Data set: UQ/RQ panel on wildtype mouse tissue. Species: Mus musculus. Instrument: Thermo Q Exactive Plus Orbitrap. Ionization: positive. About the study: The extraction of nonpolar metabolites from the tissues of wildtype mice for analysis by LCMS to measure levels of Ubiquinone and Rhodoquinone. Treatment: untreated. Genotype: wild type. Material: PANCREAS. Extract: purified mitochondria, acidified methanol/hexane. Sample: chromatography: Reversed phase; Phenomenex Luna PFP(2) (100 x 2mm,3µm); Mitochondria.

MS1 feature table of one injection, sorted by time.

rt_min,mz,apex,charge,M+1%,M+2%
9.97,943.481,1.0e5,-,-,-
9.97,848.494,3.4e4,-,-,-
9.97,750.533,4.9e4,-,-,-
9.97,927.455,3.2e4,-,-,-
9.97,903.592,7.3e4,-,-,-
9.97,804.559,3.1e4,-,-,-
9.98,760.875,7.8e4,-,-,-
9.98,744.604,3.1e4,-,-,-
9.98,776.566,6.0e4,-,-,-
9.98,865.594,3.2e4,1,71,-
9.98,944.500,5.1e4,-,-,-
10.00,912.584,4.7e4,-,-,-
10.00,915.435,4.3e4,-,-,-
10.00,938.463,3.4e4,-,-,-
10.00,754.566,3.3e4,-,-,-
10.00,869.562,4.1e4,-,-,-
10.00,916.451,3.8e4,-,-,-
10.00,795.571,3.1e4,-,-,-
10.01,968.558,8.5e4,1,51,-
10.01,804.569,4.6e4,-,-,-
10.01,828.561,3.7e4,-,-,-
10.01,868.557,7.9e4,-,-,-
10.01,944.561,7.4e4,1,58,-
10.01,795.578,3.8e4,-,-,-
10.01,922.725,8.4e4,-,-,-
10.01,802.547,3.6e4,-,-,-
10.01,866.571,3.4e4,-,-,-
10.01,798.089,3.3e4,-,-,-
10.01,940.473,3.2e4,-,-,-
10.01,842.564,1.0e5,-,-,-
10.01,986.525,6.9e4,-,-,-
10.01,928.455,5.1e4,-,-,-
10.02,883.514,9.7e4,-,-,-
10.02,929.485,7.6e4,-,-,-
10.02,900.553,7.5e4,1,65,-
10.02,771.499,6.6e4,-,-,-
10.02,960.507,6.1e4,-,-,-
10.02,853.587,5.1e4,-,-,-
10.02,961.454,3.7e4,-,-,-
10.02,854.571,3.2e4,-,-,-
10.02,835.513,7.9e4,-,-,-
10.02,970.461,6.0e4,-,-,-
10.02,857.578,4.1e4,-,-,-
10.02,759.591,8.4e4,-,-,-
10.02,980.422,4.4e4,-,-,-
10.02,870.571,3.5e4,-,-,-
10.02,884.536,1.1e5,-,-,-
10.02,770.059,8.8e4,-,-,-
10.02,783.057,8.5e4,-,-,-
10.02,752.556,8.3e4,-,-,-
10.02,930.503,5.0e4,-,-,-
10.02,971.481,4.5e4,-,-,-
10.02,923.725,4.5e4,-,-,-
10.03,797.085,8.8e4,2,99,-
10.03,934.541,7.9e4,1,56,-
10.03,867.556,5.7e4,-,-,-
10.03,912.611,5.3e4,-,-,-
10.03,914.438,4.5e4,-,-,-
10.03,843.552,4.1e4,-,-,-
10.03,804.565,4.7e4,-,-,-
10.03,869.571,3.8e4,-,-,-
10.03,784.072,8.3e4,-,-,-
10.03,864.575,5.5e4,-,-,-
10.03,989.472,3.2e4,-,-,-
10.03,933.542,1.1e5,-,-,-
10.03,856.574,8.1e4,-,-,-
10.03,753.560,5.0e4,-,-,-
10.03,969.548,3.6e4,-,-,-
10.04,857.606,5.2e4,-,-,-
10.04,948.595,4.3e4,-,-,-
10.04,771.065,3.4e4,-,-,-
10.04,794.573,4.7e4,-,-,-
10.04,619.310,3.4e4,-,-,-
10.04,777.564,3.4e4,-,-,-
10.04,980.443,3.0e4,-,-,-
10.04,802.564,3.9e4,-,-,-
10.04,718.565,3.9e4,-,-,-
10.04,916.468,3.1e4,-,-,-
10.05,807.570,5.5e4,-,-,-
10.05,898.483,5.2e4,1,49,-
10.05,948.564,3.5e4,-,-,-
10.05,962.558,4.6e4,-,-,-
10.05,923.510,3.5e4,-,-,-
10.05,935.522,6.9e4,1,87,-
10.06,848.549,9.2e4,1,51,-
10.06,903.571,9.0e4,-,-,-
10.06,896.473,8.8e4,1,91,-
10.06,900.546,5.0e4,-,-,-
10.06,872.563,3.3e4,-,-,-
10.06,891.457,9.6e4,-,-,-
10.06,825.555,5.0e4,-,-,-
10.06,927.526,4.4e4,-,-,-
10.06,873.549,3.1e4,-,-,-
10.06,863.534,7.5e4,-,-,-
10.06,776.556,5.3e4,1,66,-
10.06,864.610,4.1e4,-,-,-
10.07,819.626,7.9e4,-,-,-
10.07,926.522,6.4e4,-,-,-
10.07,923.500,3.6e4,-,-,-
10.07,760.875,7.7e4,-,-,-
